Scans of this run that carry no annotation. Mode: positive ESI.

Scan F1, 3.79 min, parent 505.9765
# Mass | RelativeIntensity
87.040 | 197
89.057 | 973
102.068 | 176
117.087 | 197
124.079 | 510
133.082 | 981
134.087 | 153
144.076 | 215
146.092 | 217
168.101 | 290
175.096 | 142
177.109 | 999
199.129 | 235
200.132 | 238
221.135 | 285
243.156 | 179
269.115 | 173
305.169 | 153

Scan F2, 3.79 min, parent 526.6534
# Mass | RelativeIntensity
87.041 | 152
89.057 | 999
102.067 | 289
111.069 | 123
133.084 | 829
155.096 | 358
163.029 | 131
166.088 | 370
177.110 | 551
195.089 | 186
210.114 | 393
215.127 | 450
221.139 | 272
232.129 | 242
243.151 | 172
265.161 | 182
276.155 | 131
279.812 | 121

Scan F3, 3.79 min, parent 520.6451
# Mass | RelativeIntensity
80.052 | 114
89.057 | 999
102.066 | 172
103.037 | 78
111.072 | 94
117.089 | 97
124.077 | 216
133.084 | 684
144.073 | 95
146.091 | 96
155.096 | 100
164.104 | 73
177.111 | 527
188.101 | 89
199.124 | 168
221.135 | 154
232.124 | 74
243.149 | 83

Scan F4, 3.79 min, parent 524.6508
# Mass | RelativeIntensity
89.057 | 999
102.066 | 171
131.068 | 117
133.082 | 993
144.077 | 125
155.094 | 121
164.104 | 156
166.089 | 132
177.110 | 799
188.099 | 167
199.124 | 208
210.112 | 199
215.125 | 125
221.137 | 165
222.140 | 123
232.128 | 245
265.161 | 417
276.154 | 127

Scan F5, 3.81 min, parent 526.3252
# Mass | RelativeIntensity
80.052 | 137
87.041 | 129
89.058 | 999
102.067 | 270
124.077 | 156
133.083 | 505
146.089 | 243
155.095 | 232
166.093 | 181
175.094 | 165
177.110 | 599
178.116 | 119
188.100 | 200
199.121 | 136
215.123 | 142
221.136 | 253
232.130 | 205
521.298 | 115

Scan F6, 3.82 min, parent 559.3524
# Mass | RelativeIntensity
89.058 | 119
133.085 | 181
146.092 | 44
177.110 | 36
215.126 | 999
216.131 | 111
221.139 | 41
259.149 | 167
303.179 | 80
304.183 | 36
324.163 | 36
391.233 | 45
523.316 | 92
524.311 | 50
541.319 | 165
557.315 | 71
557.643 | 87
559.351 | 116

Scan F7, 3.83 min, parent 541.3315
# Mass | RelativeIntensity
89.057 | 817
102.067 | 225
124.073 | 190
133.081 | 802
155.096 | 177
166.084 | 143
177.109 | 850
199.120 | 346
215.125 | 999
221.136 | 318
239.115 | 192
243.159 | 159
259.159 | 261
265.166 | 131
303.171 | 243
342.193 | 131
523.298 | 182
524.299 | 179

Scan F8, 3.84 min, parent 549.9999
# Mass | RelativeIntensity
87.042 | 98
89.057 | 956
124.076 | 411
131.066 | 126
133.083 | 999
144.074 | 133
146.091 | 305
155.096 | 140
177.110 | 407
178.114 | 98
199.122 | 300
210.109 | 190
221.139 | 323
243.147 | 131
265.168 | 171
353.208 | 100
526.292 | 104
547.280 | 126

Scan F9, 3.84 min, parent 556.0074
# Mass | RelativeIntensity
89.058 | 864
102.065 | 151
124.078 | 269
133.083 | 910
144.075 | 190
146.095 | 207
155.096 | 279
177.108 | 416
188.102 | 219
210.113 | 178
215.126 | 999
221.135 | 283
243.153 | 219
254.140 | 201
265.173 | 238
303.182 | 161
523.310 | 271
541.317 | 403

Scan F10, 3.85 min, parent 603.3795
# Mass | RelativeIntensity
89.057 | 50
133.084 | 76
215.126 | 999
216.128 | 182
239.156 | 37
259.153 | 182
301.161 | 43
303.180 | 90
347.204 | 75
555.001 | 50
567.339 | 194
568.342 | 48
585.349 | 190
586.354 | 57
603.378 | 289

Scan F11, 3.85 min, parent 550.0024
# Mass | RelativeIntensity
80.052 | 142
87.041 | 164
89.059 | 503
102.066 | 186
124.080 | 140
131.065 | 117
133.084 | 999
146.092 | 343
155.100 | 302
177.110 | 524
188.102 | 244
190.117 | 101
233.132 | 108
243.155 | 104
265.160 | 155
487.274 | 99
547.217 | 114
547.358 | 108

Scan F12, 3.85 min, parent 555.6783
# Mass | RelativeIntensity
89.057 | 608
133.084 | 999
146.092 | 233
155.097 | 265
166.092 | 179
168.109 | 155
177.109 | 647
178.116 | 236
188.103 | 340
199.122 | 289
210.117 | 164
215.128 | 903
221.137 | 295
279.817 | 185
371.246 | 149
393.212 | 161
523.269 | 152
553.295 | 185

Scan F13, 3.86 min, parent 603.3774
# Mass | RelativeIntensity
89.057 | 136
125.095 | 90
133.083 | 89
166.091 | 49
197.115 | 96
215.125 | 999
216.129 | 152
221.136 | 37
259.154 | 214
303.184 | 60
347.215 | 51
391.227 | 63
479.273 | 34
567.340 | 93
568.350 | 48
585.344 | 166
586.351 | 89
603.379 | 302

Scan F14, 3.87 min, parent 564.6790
# Mass | RelativeIntensity
80.054 | 201
89.058 | 918
102.065 | 193
124.079 | 385
133.082 | 999
144.077 | 116
146.093 | 169
155.098 | 244
159.093 | 133
160.042 | 79
166.089 | 180
175.093 | 81
177.109 | 633
199.122 | 122
200.142 | 103
221.136 | 562
283.179 | 105
556.680 | 90

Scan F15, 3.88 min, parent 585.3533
# Mass | RelativeIntensity
80.051 | 156
89.057 | 602
102.067 | 247
117.088 | 201
133.084 | 999
144.076 | 241
155.097 | 195
177.111 | 598
195.065 | 112
199.123 | 212
210.114 | 100
215.125 | 816
216.131 | 110
219.114 | 181
221.139 | 280
232.126 | 108
347.206 | 170
567.345 | 258

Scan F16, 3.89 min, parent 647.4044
# Mass | RelativeIntensity
87.041 | 33
89.055 | 52
133.081 | 105
177.108 | 80
197.116 | 82
215.125 | 999
216.130 | 97
241.141 | 36
259.152 | 188
303.179 | 173
463.241 | 36
611.359 | 126
612.357 | 36
629.375 | 161
630.372 | 55
644.011 | 55
644.341 | 36
647.404 | 303

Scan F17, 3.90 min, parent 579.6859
# Mass | RelativeIntensity
87.042 | 267
89.057 | 465
124.074 | 108
131.070 | 159
133.083 | 999
144.085 | 131
156.114 | 111
177.111 | 497
221.136 | 431
251.068 | 133
254.139 | 142
279.814 | 119
280.812 | 108
327.201 | 125
349.693 | 108
527.107 | 128
576.647 | 125
577.270 | 207

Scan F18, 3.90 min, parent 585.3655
# Mass | RelativeIntensity
87.043 | 264
89.058 | 623
124.079 | 217
133.084 | 999
146.046 | 149
146.089 | 159
177.108 | 572
199.124 | 207
210.113 | 257
215.124 | 542
221.137 | 345
232.130 | 254
235.809 | 159
272.827 | 250
285.852 | 203
302.165 | 142
349.213 | 142
490.746 | 149

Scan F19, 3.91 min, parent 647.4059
# Mass | RelativeIntensity
87.041 | 57
89.057 | 53
115.076 | 38
125.093 | 42
133.083 | 81
177.109 | 57
197.117 | 38
215.126 | 999
216.130 | 170
259.153 | 105
303.179 | 97
347.204 | 87
463.248 | 40
523.308 | 58
611.368 | 85
629.372 | 148
630.375 | 62
647.397 | 223

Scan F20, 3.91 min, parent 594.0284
# Mass | RelativeIntensity
76.045 | 120
87.041 | 223
89.059 | 610
99.985 | 195
117.090 | 166
133.082 | 999
155.097 | 395
177.111 | 578
178.111 | 163
199.127 | 223
210.117 | 235
221.137 | 432
233.140 | 140
261.022 | 120
466.245 | 157
523.265 | 143
591.314 | 177
592.332 | 189

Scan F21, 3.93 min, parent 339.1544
# Mass | RelativeIntensity
133.053 | 91
133.073 | 115
160.922 | 94
175.076 | 97
226.143 | 112
231.147 | 85
234.090 | 120
236.118 | 91
241.024 | 115
251.066 | 97
267.156 | 103
279.121 | 153
287.032 | 97
298.001 | 109
312.043 | 100
324.071 | 118
337.097 | 329
339.153 | 999

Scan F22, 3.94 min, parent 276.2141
# Mass | RelativeIntensity
87.042 | 999
133.062 | 51
138.095 | 77
141.129 | 49
154.053 | 100
168.987 | 37
171.137 | 58
181.099 | 42
191.182 | 49
207.056 | 95
227.964 | 51
235.078 | 37
245.131 | 58
255.140 | 65
256.059 | 37
256.930 | 49

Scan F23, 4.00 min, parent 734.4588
# Mass | RelativeIntensity
89.056 | 143
97.069 | 84
116.075 | 93
215.126 | 999
216.132 | 180
259.150 | 139
303.187 | 118
347.206 | 150
383.066 | 89
423.245 | 82
501.287 | 86
571.090 | 80
625.255 | 102
635.382 | 121
717.392 | 77
717.436 | 123
731.371 | 98
734.451 | 667

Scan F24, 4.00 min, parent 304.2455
# Mass | RelativeIntensity
88.077 | 102
118.083 | 192
121.012 | 125
163.149 | 86
164.064 | 93
164.087 | 208
180.059 | 77
210.049 | 106
212.959 | 106
217.956 | 80
242.198 | 135
260.216 | 131
262.927 | 86
269.115 | 74
269.192 | 77
285.239 | 141
298.955 | 77
304.247 | 999

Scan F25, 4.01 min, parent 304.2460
# Mass | RelativeIntensity
100.074 | 63
118.084 | 267
122.096 | 69
148.076 | 59
164.065 | 78
164.092 | 132
166.944 | 59
167.103 | 67
169.085 | 73
173.073 | 65
184.125 | 63
207.113 | 109
218.094 | 73
223.143 | 82
251.075 | 88
258.862 | 84
281.063 | 71
304.246 | 999

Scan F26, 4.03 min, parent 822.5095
# Mass | RelativeIntensity
133.081 | 131
189.102 | 97
197.115 | 200
215.078 | 122
215.125 | 999
259.150 | 231
303.177 | 156
304.184 | 125
435.254 | 134
439.184 | 92
621.154 | 100
676.101 | 95
701.176 | 92
803.839 | 92
817.935 | 92
819.035 | 120
820.545 | 134
822.510 | 868

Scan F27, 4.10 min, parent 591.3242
# Mass | RelativeIntensity
80.053 | 45
87.042 | 55
89.057 | 173
131.067 | 38
133.082 | 154
146.091 | 62
175.091 | 42
177.105 | 62
199.127 | 41
210.115 | 41
243.149 | 52
299.141 | 117
300.143 | 50
466.235 | 349
467.241 | 90
589.306 | 70
589.363 | 42
591.325 | 999

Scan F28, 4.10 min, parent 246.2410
# Mass | RelativeIntensity
83.082 | 37
88.074 | 84
98.102 | 53
124.085 | 116
129.070 | 49
146.971 | 55
168.958 | 45
201.165 | 55
246.237 | 999

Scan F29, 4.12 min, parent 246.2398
# Mass | RelativeIntensity
88.075 | 56
106.083 | 35
121.061 | 45
124.085 | 169
156.064 | 65
157.099 | 69
198.993 | 30
204.103 | 39
219.031 | 48
222.068 | 71
228.128 | 50
228.232 | 80
231.134 | 63
243.031 | 37
246.242 | 999

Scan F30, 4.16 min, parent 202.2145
# Mass | RelativeIntensity
131.082 | 46
156.979 | 92
178.110 | 102
178.969 | 41
178.999 | 69
179.950 | 48
184.206 | 140
190.962 | 58
202.216 | 999

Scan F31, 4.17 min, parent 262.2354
# Mass | RelativeIntensity
107.049 | 78
123.078 | 87
158.934 | 62
189.060 | 48
197.968 | 86
199.012 | 50
199.169 | 52
214.213 | 205
215.218 | 95
217.028 | 87
218.100 | 50
229.029 | 48
239.039 | 109
240.035 | 57
241.078 | 54
244.141 | 102
245.993 | 71
262.236 | 999

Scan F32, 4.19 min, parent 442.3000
# Mass | RelativeIntensity
133.082 | 62
143.105 | 999
144.109 | 104
233.167 | 34
425.276 | 311
426.268 | 41
442.301 | 216

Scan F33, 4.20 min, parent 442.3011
# Mass | RelativeIntensity
89.058 | 79
133.083 | 49
143.105 | 999
144.106 | 84
177.110 | 35
307.665 | 33
425.272 | 443
426.283 | 81
439.176 | 42
439.840 | 37
440.237 | 38
442.297 | 154

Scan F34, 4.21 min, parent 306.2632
# Mass | RelativeIntensity
91.049 | 65
146.989 | 56
151.097 | 65
153.024 | 67
174.080 | 60
186.995 | 56
214.220 | 200
229.007 | 56
235.133 | 58
244.226 | 122
259.251 | 56
277.150 | 107
293.168 | 111
294.189 | 73
297.176 | 67
304.170 | 116
304.239 | 158
306.263 | 999

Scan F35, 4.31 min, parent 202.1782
# Mass | RelativeIntensity
98.973 | 22
117.064 | 31
156.171 | 41
174.183 | 193
175.187 | 22
183.146 | 49
184.169 | 88
184.202 | 42
202.179 | 999

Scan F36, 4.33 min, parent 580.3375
# Mass | RelativeIntensity
144.077 | 48
146.098 | 47
149.015 | 47
160.044 | 44
201.925 | 45
203.108 | 66
258.169 | 41
265.147 | 47
288.989 | 45
379.117 | 45
424.749 | 54
463.257 | 97
531.331 | 40
538.006 | 55
559.214 | 41
569.327 | 63
571.340 | 40
580.337 | 999

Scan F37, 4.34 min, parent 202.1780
# Mass | RelativeIntensity
84.957 | 10
107.081 | 11
132.923 | 9
134.015 | 8
156.177 | 36
156.972 | 14
159.078 | 16
161.021 | 9
174.184 | 258
175.195 | 11
176.968 | 16
184.079 | 15
184.170 | 123
202.179 | 999

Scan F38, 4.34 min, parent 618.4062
# Mass | RelativeIntensity
143.104 | 999
144.110 | 136
177.112 | 92
245.934 | 149
247.932 | 104
254.927 | 103
267.946 | 111
269.935 | 126
274.932 | 134
289.945 | 136
329.957 | 107
393.972 | 154
415.969 | 117
455.983 | 102
475.991 | 153
540.005 | 391
601.374 | 164
618.412 | 810

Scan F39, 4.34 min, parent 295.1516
# Mass | RelativeIntensity
81.066 | 51
89.060 | 69
99.982 | 53
116.073 | 53
153.125 | 71
156.131 | 58
192.087 | 94
213.152 | 87
222.082 | 67
234.116 | 98
235.128 | 82
255.023 | 60
256.129 | 73
257.084 | 51
267.141 | 71
277.138 | 47
293.135 | 142
295.148 | 999

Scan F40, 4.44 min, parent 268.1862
# Mass | RelativeIntensity
95.086 | 88
120.087 | 97
129.070 | 52
135.042 | 117
136.056 | 94
147.119 | 81
157.100 | 91
165.058 | 91
175.188 | 117
183.060 | 84
185.124 | 65
190.960 | 81
198.875 | 65
229.049 | 58
235.162 | 88
242.075 | 107
251.197 | 91
268.186 | 999

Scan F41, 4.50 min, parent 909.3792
# Mass | RelativeIntensity
133.067 | 97
259.051 | 91
302.038 | 78
316.200 | 78
496.719 | 97
563.292 | 103
571.988 | 130
615.776 | 94
621.202 | 109
666.875 | 103
669.326 | 91
683.399 | 127
819.397 | 87
865.276 | 115
888.416 | 103
905.400 | 178
905.452 | 187
909.375 | 999

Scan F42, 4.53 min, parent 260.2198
# Mass | RelativeIntensity
86.058 | 68
156.170 | 56
198.183 | 999
199.184 | 92
218.210 | 43
260.220 | 260

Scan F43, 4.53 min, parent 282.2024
# Mass | RelativeIntensity
85.097 | 52
91.051 | 105
115.051 | 79
117.072 | 31
129.065 | 33
133.060 | 39
145.098 | 31
156.980 | 42
157.100 | 35
163.115 | 61
167.083 | 55
220.928 | 33
235.874 | 33
249.023 | 46
253.892 | 33
271.931 | 48
275.899 | 37
282.201 | 999

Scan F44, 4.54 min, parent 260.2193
# Mass | RelativeIntensity
86.057 | 38
156.171 | 81
198.183 | 999
199.186 | 110
218.209 | 85
260.220 | 176

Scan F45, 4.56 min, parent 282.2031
# Mass | RelativeIntensity
80.948 | 58
83.082 | 61
105.031 | 75
109.099 | 65
129.068 | 70
131.083 | 56
165.125 | 68
172.790 | 100
193.098 | 75
199.109 | 70
203.015 | 58
203.093 | 77
209.946 | 75
233.132 | 65
258.075 | 63
263.156 | 70
265.175 | 56
282.201 | 999

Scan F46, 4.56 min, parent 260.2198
# Mass | RelativeIntensity
81.065 | 41
86.056 | 75
123.117 | 64
128.061 | 40
154.942 | 40
186.892 | 38
195.137 | 40
198.183 | 999
199.191 | 99
223.899 | 40
260.220 | 170

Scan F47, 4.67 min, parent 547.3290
# Mass | RelativeIntensity
121.096 | 104
126.090 | 88
167.066 | 107
255.144 | 214
284.143 | 104
360.229 | 110
378.127 | 94
378.265 | 88
390.231 | 113
392.255 | 107
399.097 | 91
401.148 | 141
422.242 | 594
423.250 | 148
443.529 | 141
467.124 | 97
538.536 | 94
547.333 | 999

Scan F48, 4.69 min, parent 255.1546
# Mass | RelativeIntensity
125.113 | 95
133.061 | 54
133.082 | 93
150.067 | 100
177.003 | 37
182.021 | 56
199.949 | 58
239.101 | 54
239.155 | 172
251.166 | 51
255.154 | 999

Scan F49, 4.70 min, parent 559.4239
# Mass | RelativeIntensity
117.089 | 538
118.102 | 179
126.090 | 193
146.093 | 282
160.934 | 157
175.131 | 999
216.104 | 161
225.186 | 242
233.174 | 461
276.141 | 179
422.439 | 157
470.971 | 170
479.226 | 175
541.400 | 381
542.383 | 233
549.154 | 157
557.288 | 184
559.425 | 479

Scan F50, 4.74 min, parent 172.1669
# Mass | RelativeIntensity
87.954 | 43
102.089 | 39
104.005 | 54
109.095 | 54
143.080 | 45
172.166 | 999

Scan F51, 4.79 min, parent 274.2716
# Mass | RelativeIntensity
98.095 | 42
145.943 | 39
171.136 | 143
185.132 | 42
195.137 | 29
197.152 | 49
212.232 | 55
247.180 | 89
254.130 | 44
274.273 | 999

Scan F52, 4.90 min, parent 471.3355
# Mass | RelativeIntensity
171.136 | 999
172.139 | 111
453.305 | 157
454.310 | 45
471.333 | 34

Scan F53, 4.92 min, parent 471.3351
# Mass | RelativeIntensity
133.083 | 33
171.136 | 999
172.138 | 102
453.304 | 163
454.308 | 53
471.334 | 34

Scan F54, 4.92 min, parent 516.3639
# Mass | RelativeIntensity
89.057 | 35
133.084 | 43
171.136 | 999
172.139 | 116
497.331 | 191
498.337 | 47
514.357 | 239

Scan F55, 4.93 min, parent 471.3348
# Mass | RelativeIntensity
89.057 | 36
171.136 | 999
172.140 | 95
453.305 | 165
454.309 | 46
471.334 | 40

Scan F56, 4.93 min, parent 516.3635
# Mass | RelativeIntensity
89.057 | 45
133.083 | 45
171.136 | 999
172.139 | 106
497.331 | 202
498.335 | 47
514.358 | 234

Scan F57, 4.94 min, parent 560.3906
# Mass | RelativeIntensity
89.057 | 44
133.084 | 51
171.136 | 999
172.139 | 127
541.358 | 166
542.363 | 47
558.384 | 350

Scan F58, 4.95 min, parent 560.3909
# Mass | RelativeIntensity
89.057 | 43
133.084 | 60
171.136 | 999
172.139 | 106
177.111 | 31
541.358 | 286
542.362 | 82
558.385 | 602
560.391 | 37

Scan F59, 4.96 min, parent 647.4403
# Mass | RelativeIntensity
89.057 | 62
133.083 | 78
171.136 | 999
172.138 | 91
629.409 | 198
630.414 | 65
647.440 | 289

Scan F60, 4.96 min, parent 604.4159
# Mass | RelativeIntensity
89.057 | 54
133.084 | 56
171.136 | 999
172.139 | 113
585.384 | 168
586.385 | 49
602.411 | 561
604.414 | 34

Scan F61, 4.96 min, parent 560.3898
# Mass | RelativeIntensity
89.057 | 41
133.083 | 51
171.136 | 999
172.139 | 111
541.357 | 207
542.360 | 61
558.384 | 439

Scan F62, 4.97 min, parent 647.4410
# Mass | RelativeIntensity
89.057 | 77
133.083 | 79
171.136 | 999
172.139 | 107
177.109 | 36
629.411 | 190
630.416 | 58
647.441 | 311

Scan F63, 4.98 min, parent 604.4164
# Mass | RelativeIntensity
89.057 | 65
133.083 | 69
171.136 | 999
172.139 | 109
177.110 | 31
585.383 | 164
586.387 | 43
602.411 | 546
604.415 | 35

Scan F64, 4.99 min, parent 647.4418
# Mass | RelativeIntensity
89.057 | 50
133.084 | 82
171.136 | 999
172.140 | 97
177.109 | 34
629.411 | 108
630.414 | 43
647.441 | 216

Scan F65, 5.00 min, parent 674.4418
# Mass | RelativeIntensity
89.057 | 82
133.084 | 109
171.136 | 999
172.139 | 101
177.110 | 46
303.212 | 35
674.448 | 40

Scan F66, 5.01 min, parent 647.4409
# Mass | RelativeIntensity
89.057 | 65
133.083 | 76
171.136 | 999
172.140 | 87
629.410 | 131
630.413 | 33
647.441 | 192

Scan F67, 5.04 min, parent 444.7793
# Mass | RelativeIntensity
89.059 | 109
127.111 | 77
133.081 | 68
171.136 | 999
172.139 | 51
177.110 | 75
188.107 | 31
221.137 | 33
254.143 | 36
385.084 | 30
429.119 | 59
430.130 | 40
436.277 | 66
443.261 | 36

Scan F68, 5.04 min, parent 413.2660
# Mass | RelativeIntensity
89.059 | 96
120.075 | 40
155.099 | 63
171.065 | 42
171.136 | 999
172.141 | 108
177.113 | 112
210.119 | 44
221.135 | 49
273.110 | 45
361.159 | 41
377.213 | 45
389.703 | 41
410.732 | 80
411.199 | 139
411.246 | 51
411.300 | 45
413.265 | 786

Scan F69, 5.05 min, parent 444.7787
# Mass | RelativeIntensity
89.057 | 114
127.110 | 83
133.083 | 68
171.135 | 999
172.140 | 86
177.109 | 61
207.129 | 38
218.102 | 39
221.134 | 32
232.128 | 41
385.089 | 52
429.116 | 50
433.792 | 39

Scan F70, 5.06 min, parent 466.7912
# Mass | RelativeIntensity
89.058 | 80
95.045 | 38
121.097 | 33
127.109 | 46
133.085 | 187
166.087 | 53
171.135 | 999
172.138 | 60
174.070 | 34
188.100 | 34
277.004 | 40
287.157 | 38
347.182 | 52
386.132 | 33
391.157 | 39
407.203 | 38
432.137 | 35
465.249 | 33

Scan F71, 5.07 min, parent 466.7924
# Mass | RelativeIntensity
89.057 | 130
127.108 | 76
171.097 | 56
171.135 | 999
172.140 | 129
173.135 | 42
177.109 | 70
221.130 | 59
287.162 | 71
337.113 | 43
347.194 | 42
349.191 | 63
373.136 | 54
391.147 | 88
407.198 | 48
409.151 | 86
414.159 | 55
458.274 | 53

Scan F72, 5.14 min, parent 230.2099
# Mass | RelativeIntensity
83.082 | 42
116.065 | 18
131.084 | 25
184.205 | 70
202.213 | 340
203.215 | 23
204.084 | 20
211.086 | 22
211.986 | 24
212.195 | 134
213.205 | 21
214.025 | 33
216.084 | 17
230.209 | 999

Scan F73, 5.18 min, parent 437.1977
# Mass | RelativeIntensity
135.119 | 409
161.985 | 394
177.126 | 530
224.958 | 484
253.223 | 424
259.996 | 636
269.100 | 484
319.172 | 424
357.144 | 560
373.139 | 711
389.111 | 545
390.118 | 409
391.118 | 484
391.148 | 999
420.130 | 409
423.181 | 742
430.179 | 424
432.152 | 681

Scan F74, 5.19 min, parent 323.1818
# Mass | RelativeIntensity
115.033 | 110
121.102 | 127
123.112 | 179
131.077 | 90
133.098 | 55
145.098 | 72
153.958 | 86
165.122 | 93
181.159 | 103
201.122 | 76
203.136 | 62
247.170 | 90
263.156 | 203
265.127 | 103
277.133 | 96
301.230 | 103
304.235 | 72
323.178 | 999

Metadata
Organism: Homo sapiens
MS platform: maXis impact HD
Preparation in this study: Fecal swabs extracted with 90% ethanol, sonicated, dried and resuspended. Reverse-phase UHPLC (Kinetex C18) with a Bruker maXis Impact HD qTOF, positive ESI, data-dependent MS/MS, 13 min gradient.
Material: stool (fecal swab)
Extract: 90% ethanol-water
Method: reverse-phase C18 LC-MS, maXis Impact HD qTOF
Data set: American Gut Phase 1 - Metabolomics
